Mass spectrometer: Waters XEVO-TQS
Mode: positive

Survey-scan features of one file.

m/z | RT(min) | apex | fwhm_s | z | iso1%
415.350 | 0.69 | 1.3e8 | 22 | - | -
415.222 | 0.69 | 1.3e8 | 22 | - | -
414.902 | 0.69 | 1.3e8 | 25 | - | -
415.094 | 0.69 | 1.3e8 | 25 | - | -
685.283 | 0.69 | 1.1e8 | 16 | - | -
685.091 | 0.69 | 1.1e8 | 16 | - | -
685.027 | 0.69 | 1.1e8 | 16 | - | -
685.219 | 0.69 | 1.1e8 | 16 | - | -
685.155 | 0.69 | 1.1e8 | 16 | - | -
685.347 | 0.69 | 9.8e7 | 16 | - | -
685.411 | 0.69 | 9.6e7 | 16 | - | -
685.539 | 0.69 | 8.5e7 | 16 | - | -
549.263 | 0.69 | 8.3e7 | 13 | - | -
685.603 | 0.69 | 7.8e7 | 16 | - | -
687.331 | 0.69 | 4.1e7 | 25 | - | -
472.642 | 0.74 | 1.3e8 | 16 | - | -
473.602 | 0.74 | 1.3e8 | 16 | - | -
473.730 | 0.74 | 1.3e8 | 13 | - | -
473.794 | 0.74 | 1.3e8 | 16 | - | -
473.858 | 0.74 | 1.3e8 | 13 | - | -
473.922 | 0.74 | 1.3e8 | 13 | - | -
473.986 | 0.74 | 1.3e8 | 13 | - | -
474.242 | 0.74 | 1.3e8 | 16 | - | -
474.306 | 0.74 | 1.3e8 | 13 | - | -
473.666 | 0.74 | 1.3e8 | 16 | - | -
474.114 | 0.74 | 1.3e8 | 13 | - | -
474.178 | 0.74 | 1.3e8 | 16 | - | -
472.578 | 0.74 | 1.3e8 | 16 | - | -
474.050 | 0.74 | 1.3e8 | 16 | - | -
474.370 | 0.74 | 1.3e8 | 13 | - | -
474.434 | 0.74 | 1.2e8 | 13 | - | -
474.498 | 0.74 | 9.3e7 | 13 | - | -
472.514 | 0.74 | 8.8e7 | 13 | - | -
474.562 | 0.74 | 7.0e7 | 13 | - | -
609.945 | 0.90 | 1.3e8 | 22 | - | -
609.817 | 0.90 | 1.3e8 | 22 | - | -
609.753 | 0.90 | 1.3e8 | 22 | - | -
610.009 | 0.90 | 1.3e8 | 22 | - | -
610.137 | 0.90 | 1.3e8 | 16 | - | -
684.963 | 0.90 | 9.6e7 | 16 | - | -
685.475 | 0.90 | 8.2e7 | 16 | - | -
145.131 | 0.90 | 4.8e7 | 16 | - | -
145.003 | 0.90 | 4.7e7 | 16 | - | -
145.067 | 0.90 | 4.7e7 | 13 | - | -
144.939 | 0.90 | 4.6e7 | 16 | - | -
144.875 | 0.90 | 4.6e7 | 22 | - | -
144.811 | 0.90 | 4.2e7 | 16 | - | -
144.747 | 0.90 | 4.2e7 | 16 | - | -
831.410 | 0.90 | 3.4e7 | 28 | - | -
609.881 | 0.95 | 1.3e8 | 22 | - | -
609.689 | 0.95 | 1.3e8 | 22 | - | -
609.625 | 0.95 | 1.3e8 | 13 | - | -
609.561 | 0.95 | 1.3e8 | 22 | - | -
684.002 | 0.95 | 1.3e8 | 16 | - | -
683.938 | 0.95 | 1.3e8 | 16 | - | -
610.329 | 0.95 | 1.3e8 | 13 | - | -
610.265 | 0.95 | 1.3e8 | 22 | - | -
610.201 | 0.95 | 1.3e8 | 22 | - | -
610.073 | 0.95 | 1.3e8 | 22 | - | -
610.393 | 0.95 | 1.3e8 | 13 | - | -
683.874 | 0.95 | 1.3e8 | 16 | - | -
683.810 | 0.95 | 1.3e8 | 16 | - | -
684.066 | 0.95 | 1.3e8 | 16 | - | -
684.130 | 0.95 | 1.3e8 | 16 | - | -
610.969 | 0.95 | 1.3e8 | 13 | - | -
683.746 | 0.95 | 1.3e8 | 16 | - | -
610.841 | 0.95 | 1.3e8 | 13 | - | -
683.682 | 0.95 | 1.3e8 | 16 | - | -
610.457 | 0.95 | 1.3e8 | 22 | - | -
610.585 | 0.95 | 1.3e8 | 13 | - | -
610.905 | 0.95 | 1.3e8 | 13 | - | -
610.777 | 0.95 | 1.3e8 | 13 | - | -
684.195 | 0.95 | 1.3e8 | 16 | - | -
609.497 | 0.95 | 1.3e8 | 13 | - | -
610.649 | 0.95 | 1.3e8 | 13 | - | -
611.033 | 0.95 | 1.2e8 | 22 | - | -
610.521 | 0.95 | 1.2e8 | 13 | - | -
610.713 | 0.95 | 1.2e8 | 13 | - | -
611.097 | 0.95 | 1.2e8 | 13 | - | -
683.554 | 0.95 | 1.2e8 | 16 | - | -
683.618 | 0.95 | 1.2e8 | 16 | - | -
684.387 | 0.95 | 1.2e8 | 16 | - | -
611.161 | 0.95 | 1.2e8 | 13 | - | -
684.258 | 0.95 | 1.1e8 | 16 | - | -
612.057 | 0.95 | 1.1e8 | 13 | - | -
611.225 | 0.95 | 1.1e8 | 13 | - | -
611.737 | 0.95 | 1.1e8 | 13 | - | -
611.929 | 0.95 | 1.1e8 | 13 | - | -
611.289 | 0.95 | 1.1e8 | 13 | - | -
611.353 | 0.95 | 1.1e8 | 13 | - | -
684.450 | 0.95 | 1.1e8 | 16 | - | -
684.322 | 0.95 | 1.1e8 | 16 | - | -
611.865 | 0.95 | 1.1e8 | 13 | - | -
612.121 | 0.95 | 1.1e8 | 13 | - | -
611.801 | 0.95 | 1.1e8 | 13 | - | -
611.993 | 0.95 | 1.1e8 | 13 | - | -
611.673 | 0.95 | 1.0e8 | 13 | - | -
611.417 | 0.95 | 1.0e8 | 13 | - | -
684.706 | 0.95 | 1.0e8 | 16 | - | -
684.771 | 0.95 | 1.0e8 | 16 | - | -
684.579 | 0.95 | 1.0e8 | 16 | - | -
684.899 | 0.95 | 9.9e7 | 16 | - | -
684.514 | 0.95 | 9.9e7 | 16 | - | -
609.433 | 0.95 | 9.8e7 | 13 | - | -
611.545 | 0.95 | 9.7e7 | 19 | - | -
611.481 | 0.95 | 9.6e7 | 13 | - | -
611.609 | 0.95 | 9.6e7 | 13 | - | -
612.185 | 0.95 | 9.4e7 | 13 | - | -
684.643 | 0.95 | 9.2e7 | 16 | - | -
535.885 | 0.95 | 9.1e7 | 16 | - | -
612.249 | 0.95 | 8.7e7 | 13 | - | -
685.731 | 0.95 | 8.6e7 | 16 | - | -
757.803 | 0.95 | 8.6e7 | 16 | - | -
535.949 | 0.95 | 8.5e7 | 13 | - | -
536.141 | 0.95 | 8.4e7 | 16 | - | -
536.013 | 0.95 | 8.3e7 | 19 | - | -
685.667 | 0.95 | 8.3e7 | 16 | - | -
685.795 | 0.95 | 8.3e7 | 16 | - | -
536.077 | 0.95 | 8.2e7 | 13 | - | -
686.051 | 0.95 | 8.2e7 | 16 | - | -
535.757 | 0.95 | 8.1e7 | 19 | - | -
535.821 | 0.95 | 8.1e7 | 16 | - | -
535.693 | 0.95 | 8.0e7 | 19 | - | -
685.859 | 0.95 | 7.9e7 | 16 | - | -
685.987 | 0.95 | 7.8e7 | 16 | - | -
612.313 | 0.95 | 7.7e7 | 16 | - | -
535.629 | 0.95 | 7.5e7 | 19 | - | -
683.426 | 0.95 | 7.5e7 | 16 | - | -
536.205 | 0.95 | 7.5e7 | 19 | - | -
686.179 | 0.95 | 7.4e7 | 16 | - | -
685.923 | 0.95 | 7.4e7 | 16 | - | -
686.115 | 0.95 | 7.1e7 | 16 | - | -
758.379 | 0.95 | 7.1e7 | 16 | - | -
758.443 | 0.95 | 7.0e7 | 16 | - | -
686.307 | 0.95 | 7.0e7 | 16 | - | -
686.243 | 0.95 | 6.9e7 | 16 | - | -
758.315 | 0.95 | 6.9e7 | 16 | - | -
535.565 | 0.95 | 6.8e7 | 16 | - | -
536.269 | 0.95 | 6.8e7 | 16 | - | -
759.083 | 0.95 | 6.2e7 | 16 | - | -
832.178 | 0.95 | 6.1e7 | 19 | - | -
832.498 | 0.95 | 6.0e7 | 19 | - | -
832.242 | 0.95 | 5.8e7 | 19 | - | -
536.333 | 0.95 | 5.8e7 | 19 | - | -
759.915 | 0.95 | 5.8e7 | 16 | - | -
759.659 | 0.95 | 5.7e7 | 16 | - | -
759.211 | 0.95 | 5.7e7 | 16 | - | -
759.723 | 0.95 | 5.7e7 | 16 | - | -
686.371 | 0.95 | 5.6e7 | 16 | - | -
759.531 | 0.95 | 5.5e7 | 16 | - | -
760.171 | 0.95 | 5.4e7 | 19 | - | -
686.435 | 0.95 | 5.4e7 | 19 | - | -
686.499 | 0.95 | 5.1e7 | 16 | - | -
683.362 | 0.95 | 5.0e7 | 16 | - | -
833.138 | 0.95 | 4.9e7 | 19 | - | -
833.330 | 0.95 | 4.7e7 | 19 | - | -
686.947 | 0.95 | 4.5e7 | 35 | - | -
760.299 | 0.95 | 4.3e7 | 16 | - | -
760.363 | 0.95 | 4.3e7 | 13 | - | -
686.563 | 0.95 | 4.2e7 | 13 | - | -
834.098 | 0.95 | 4.0e7 | 19 | - | -
760.427 | 0.95 | 3.8e7 | 19 | - | -
760.491 | 0.95 | 3.6e7 | 19 | - | -
834.290 | 0.95 | 3.3e7 | 22 | - | -
760.747 | 0.95 | 3.0e7 | 13 | - | -
542.350 | 1.00 | 2.4e7 | 73 | - | -
542.286 | 1.00 | 2.1e7 | 76 | - | -
458.815 | 1.05 | 1.3e8 | 82 | - | -
459.263 | 1.05 | 1.3e8 | 76 | - | -
459.391 | 1.05 | 1.3e8 | 79 | - | -
459.327 | 1.05 | 1.3e8 | 79 | - | -
459.007 | 1.05 | 1.3e8 | 73 | - | -
459.455 | 1.05 | 1.3e8 | 76 | - | -
459.135 | 1.05 | 1.3e8 | 73 | - | -
459.199 | 1.05 | 1.3e8 | 76 | - | -
458.943 | 1.05 | 1.2e8 | 76 | - | -
459.071 | 1.05 | 1.2e8 | 76 | - | -
459.519 | 1.05 | 1.2e8 | 76 | - | -
458.879 | 1.05 | 1.2e8 | 76 | - | -
388.336 | 1.05 | 5.3e7 | 73 | - | -
388.400 | 1.05 | 5.0e7 | 76 | - | -
388.144 | 1.05 | 5.0e7 | 76 | - | -
388.208 | 1.05 | 5.0e7 | 79 | - | -
388.080 | 1.05 | 4.9e7 | 152 | - | -
388.016 | 1.05 | 4.6e7 | 79 | - | -
388.272 | 1.05 | 4.6e7 | 73 | - | -
388.464 | 1.05 | 4.4e7 | 120 | - | -
387.952 | 1.05 | 4.3e7 | 76 | - | -
387.888 | 1.05 | 3.8e7 | 79 | - | -
361.706 | 1.11 | 1.3e8 | 212 | - | -
361.770 | 1.11 | 1.1e8 | 155 | - | -
361.834 | 1.11 | 9.1e7 | 171 | - | -
362.218 | 1.11 | 8.0e7 | 171 | - | -
362.346 | 1.11 | 7.9e7 | 155 | - | -
361.898 | 1.11 | 7.9e7 | 171 | - | -
361.962 | 1.11 | 7.8e7 | 158 | - | -
362.090 | 1.11 | 7.7e7 | 158 | - | -
362.026 | 1.11 | 7.5e7 | 168 | - | -
362.154 | 1.11 | 7.4e7 | 171 | - | -
362.474 | 1.11 | 7.4e7 | 158 | - | -
362.282 | 1.11 | 7.3e7 | 155 | - | -
362.410 | 1.11 | 7.3e7 | 155 | - | -
362.538 | 1.11 | 6.0e7 | 177 | - | -
362.666 | 1.11 | 3.8e7 | 73 | - | -
240.010 | 1.11 | 3.4e7 | 158 | - | -
362.730 | 1.11 | 2.4e7 | 206 | - | -
333.731 | 1.16 | 1.3e8 | 206 | - | -
333.795 | 1.16 | 1.2e8 | 158 | - | -
334.243 | 1.16 | 1.1e8 | 158 | - | -
334.371 | 1.16 | 1.1e8 | 180 | - | -
333.859 | 1.16 | 1.0e8 | 158 | - | -
334.179 | 1.16 | 1.0e8 | 165 | - | -
334.307 | 1.16 | 1.0e8 | 158 | - | -
334.115 | 1.16 | 1.0e8 | 158 | - | -
334.051 | 1.16 | 1.0e8 | 180 | - | -
334.435 | 1.16 | 9.8e7 | 158 | - | -
334.499 | 1.16 | 9.3e7 | 158 | - | -
333.923 | 1.16 | 9.2e7 | 161 | - | -
333.987 | 1.16 | 9.1e7 | 231 | - | -
303.708 | 1.16 | 8.7e7 | 174 | - | -
304.668 | 1.16 | 8.6e7 | 174 | - | -
334.564 | 1.16 | 8.1e7 | 161 | - | -
305.180 | 1.16 | 7.6e7 | 177 | - | -
305.372 | 1.16 | 7.4e7 | 177 | - | -
305.308 | 1.16 | 7.3e7 | 177 | - | -
305.116 | 1.16 | 7.2e7 | 177 | - | -
305.244 | 1.16 | 7.1e7 | 177 | - | -
305.052 | 1.16 | 6.8e7 | 177 | - | -
304.924 | 1.16 | 6.7e7 | 177 | - | -
305.436 | 1.16 | 6.2e7 | 174 | - | -
304.732 | 1.16 | 6.2e7 | 177 | - | -
304.860 | 1.16 | 6.0e7 | 177 | - | -
304.796 | 1.16 | 5.8e7 | 177 | - | -
334.628 | 1.16 | 5.1e7 | 187 | - | -
362.602 | 1.16 | 4.9e7 | 177 | - | -
305.564 | 1.16 | 4.3e7 | 183 | - | -
334.692 | 1.16 | 3.4e7 | 158 | - | -
240.074 | 1.16 | 3.2e7 | 158 | - | -
240.138 | 1.16 | 3.2e7 | 158 | - | -
240.202 | 1.16 | 3.2e7 | 165 | - | -
240.330 | 1.16 | 3.1e7 | 158 | - | -
240.266 | 1.16 | 3.0e7 | 158 | - | -
240.394 | 1.16 | 2.9e7 | 158 | - | -
240.458 | 1.16 | 2.7e7 | 158 | - | -
239.946 | 1.16 | 2.7e7 | 168 | - | -
239.882 | 1.16 | 2.5e7 | 168 | - | -
304.540 | 1.21 | 1.3e8 | 209 | - | -
303.836 | 1.21 | 1.3e8 | 209 | - | -
304.988 | 1.21 | 6.2e7 | 177 | - | -
303.644 | 1.21 | 3.2e7 | 117 | - | -
305.628 | 1.21 | 2.8e7 | 190 | - | -
240.522 | 1.21 | 2.2e7 | 158 | - | -
458.623 | 1.37 | 1.3e8 | 212 | - | -
514.057 | 1.37 | 1.3e8 | 212 | - | -
549.455 | 1.42 | 2.8e7 | 16 | - | -
549.007 | 1.42 | 2.7e7 | 19 | - | -
549.519 | 1.42 | 2.7e7 | 16 | - | -
514.634 | 1.48 | 1.3e8 | 338 | - | -
549.199 | 1.48 | 3.3e7 | 16 | - | -
549.327 | 1.48 | 3.1e7 | 19 | - | -
549.071 | 1.48 | 3.0e7 | 22 | - | -
549.135 | 1.48 | 2.7e7 | 19 | - | -
548.943 | 1.48 | 2.6e7 | 16 | - | -
548.879 | 1.48 | 2.1e7 | 16 | - | -
513.993 | 1.63 | 1.3e8 | 212 | - | -
454.270 | 1.69 | 1.1e8 | 13 | - | -
454.078 | 1.69 | 1.1e8 | 9 | - | -
454.142 | 1.69 | 1.1e8 | 9 | - | -
454.206 | 1.69 | 1.1e8 | 9 | - | -
454.014 | 1.69 | 1.0e8 | 9 | - | -
454.334 | 1.69 | 1.0e8 | 9 | - | -
453.886 | 1.69 | 9.4e7 | 9 | - | -
453.950 | 1.69 | 9.4e7 | 9 | - | -
453.822 | 1.69 | 9.1e7 | 13 | - | -
454.398 | 1.69 | 8.9e7 | 9 | - | -
454.462 | 1.69 | 7.9e7 | 9 | - | -
453.758 | 1.69 | 7.5e7 | 13 | - | -
454.526 | 1.69 | 6.6e7 | 16 | - | -
331.619 | 1.85 | 7.1e7 | 174 | - | -
758.635 | 1.90 | 5.4e7 | 51 | - | -
757.419 | 1.90 | 4.0e7 | 51 | - | -
760.619 | 1.90 | 2.5e7 | 60 | - | -
761.003 | 1.90 | 2.2e7 | 63 | - | -
757.739 | 1.95 | 7.0e7 | 54 | - | -
759.467 | 1.95 | 4.4e7 | 54 | - | -
759.339 | 2.00 | 4.2e7 | 51 | - | -
758.187 | 2.06 | 6.0e7 | 54 | - | -
758.891 | 2.06 | 5.3e7 | 54 | - | -
758.827 | 2.06 | 5.2e7 | 51 | - | -
757.483 | 2.06 | 4.8e7 | 54 | - | -
757.675 | 2.11 | 6.9e7 | 51 | - | -
758.059 | 2.11 | 6.8e7 | 54 | - | -
758.699 | 2.11 | 5.3e7 | 51 | - | -
759.403 | 2.11 | 4.4e7 | 51 | - | -
757.355 | 2.11 | 2.6e7 | 66 | - | -
757.995 | 2.16 | 7.0e7 | 51 | - | -
758.251 | 2.16 | 5.9e7 | 57 | - | -
757.547 | 2.16 | 5.8e7 | 54 | - | -
758.763 | 2.16 | 5.4e7 | 54 | - | -
359.658 | 2.43 | 9.9e7 | 212 | - | -
458.431 | 2.48 | 1.3e8 | 212 | - | -
458.495 | 2.48 | 1.3e8 | 212 | - | -
458.559 | 2.48 | 1.3e8 | 212 | - | -
514.506 | 2.48 | 1.3e8 | 373 | - | -
514.442 | 2.48 | 1.3e8 | 373 | - | -
514.250 | 2.48 | 1.3e8 | 373 | - | -
514.313 | 2.48 | 1.3e8 | 373 | - | -
514.377 | 2.48 | 1.3e8 | 380 | - | -
458.111 | 2.48 | 1.3e8 | 212 | - | -
458.175 | 2.48 | 1.3e8 | 212 | - | -
458.303 | 2.48 | 1.3e8 | 212 | - | -
458.367 | 2.48 | 1.3e8 | 212 | - | -
140.009 | 3.01 | 4.6e7 | 41 | - | -
139.945 | 3.01 | 4.4e7 | 41 | - | -
140.073 | 3.01 | 4.3e7 | 47 | - | -
139.817 | 3.01 | 3.8e7 | 44 | - | -
140.137 | 3.06 | 4.6e7 | 38 | - | -
139.881 | 3.06 | 4.4e7 | 44 | - | -
139.753 | 3.06 | 4.0e7 | 41 | - | -
140.201 | 3.06 | 3.9e7 | 41 | - | -
139.689 | 3.06 | 3.7e7 | 44 | - | -
139.625 | 3.06 | 3.4e7 | 38 | - | -
140.265 | 3.06 | 3.4e7 | 47 | - | -
139.561 | 3.06 | 2.4e7 | 38 | - | -
140.329 | 3.06 | 2.2e7 | 41 | - | -
458.367 | 3.27 | 1.3e8 | 212 | - | -
758.955 | 3.27 | 5.7e7 | 25 | - | -
831.858 | 3.27 | 5.5e7 | 28 | - | -
832.050 | 3.27 | 5.4e7 | 28 | - | -
831.986 | 3.27 | 5.4e7 | 28 | - | -
832.306 | 3.27 | 5.4e7 | 25 | - | -
831.922 | 3.27 | 5.3e7 | 28 | - | -
832.114 | 3.27 | 5.1e7 | 28 | - | -
831.794 | 3.27 | 5.1e7 | 25 | - | -
760.107 | 3.27 | 4.9e7 | 25 | - | -
832.434 | 3.27 | 4.7e7 | 28 | - | -
759.659 | 3.27 | 4.7e7 | 28 | - | -
831.602 | 3.27 | 4.6e7 | 28 | - | -
832.562 | 3.27 | 4.5e7 | 28 | - | -
832.754 | 3.27 | 4.5e7 | 28 | - | -
832.818 | 3.27 | 4.4e7 | 28 | - | -
832.690 | 3.27 | 4.4e7 | 28 | - | -
832.946 | 3.27 | 4.4e7 | 25 | - | -
832.882 | 3.27 | 4.3e7 | 28 | - | -
833.074 | 3.27 | 4.3e7 | 28 | - | -
833.394 | 3.27 | 4.1e7 | 25 | - | -
832.626 | 3.27 | 4.1e7 | 28 | - | -
833.714 | 3.27 | 4.0e7 | 25 | - | -
833.906 | 3.27 | 3.9e7 | 28 | - | -
831.474 | 3.27 | 3.9e7 | 28 | - | -
831.538 | 3.27 | 3.9e7 | 28 | - | -
833.202 | 3.27 | 3.9e7 | 28 | - | -
833.778 | 3.27 | 3.8e7 | 28 | - | -
833.522 | 3.27 | 3.7e7 | 28 | - | -
834.034 | 3.27 | 3.7e7 | 28 | - | -
833.266 | 3.27 | 3.6e7 | 28 | - | -
833.650 | 3.27 | 3.4e7 | 35 | - | -
833.842 | 3.27 | 3.4e7 | 28 | - | -
834.162 | 3.27 | 3.3e7 | 32 | - | -
834.290 | 3.27 | 3.1e7 | 22 | - | -
834.418 | 3.27 | 3.1e7 | 22 | - | -
834.354 | 3.27 | 3.0e7 | 32 | - | -
834.482 | 3.27 | 2.8e7 | 25 | - | -
760.939 | 3.27 | 2.6e7 | 32 | - | -
761.067 | 3.27 | 2.5e7 | 25 | - | -
760.875 | 3.27 | 2.4e7 | 35 | - | -
761.195 | 3.27 | 2.3e7 | 108 | - | -
834.866 | 3.27 | 2.2e7 | 19 | - | -
831.346 | 3.27 | 2.1e7 | 32 | - | -
834.738 | 3.27 | 2.1e7 | 38 | - | -
514.185 | 3.32 | 1.3e8 | 373 | - | -
514.250 | 3.32 | 1.3e8 | 373 | - | -
458.303 | 3.32 | 1.3e8 | 212 | - | -
684.066 | 3.32 | 7.8e7 | 25 | - | -
683.938 | 3.32 | 7.8e7 | 25 | - | -
683.746 | 3.32 | 7.6e7 | 25 | - | -
683.874 | 3.32 | 7.5e7 | 25 | - | -
757.931 | 3.32 | 7.3e7 | 25 | - | -
757.867 | 3.32 | 7.1e7 | 25 | - | -
683.618 | 3.32 | 7.0e7 | 25 | - | -
758.123 | 3.32 | 6.9e7 | 25 | - | -
683.554 | 3.32 | 6.3e7 | 25 | - | -
757.611 | 3.32 | 6.0e7 | 25 | - | -
758.507 | 3.32 | 5.6e7 | 25 | - | -
684.450 | 3.32 | 5.5e7 | 25 | - | -
684.899 | 3.32 | 5.5e7 | 25 | - | -
684.643 | 3.32 | 5.5e7 | 25 | - | -
758.571 | 3.32 | 5.5e7 | 25 | - | -
684.963 | 3.32 | 5.4e7 | 25 | - | -
759.083 | 3.32 | 5.3e7 | 25 | - | -
759.019 | 3.32 | 5.2e7 | 28 | - | -
759.787 | 3.32 | 5.2e7 | 25 | - | -
684.835 | 3.32 | 5.1e7 | 25 | - | -
684.706 | 3.32 | 5.1e7 | 25 | - | -
685.091 | 3.32 | 5.0e7 | 25 | - | -
685.027 | 3.32 | 4.9e7 | 25 | - | -
685.923 | 3.32 | 4.9e7 | 25 | - | -
760.043 | 3.32 | 4.9e7 | 25 | - | -
759.851 | 3.32 | 4.8e7 | 28 | - | -
831.666 | 3.32 | 4.8e7 | 28 | - | -
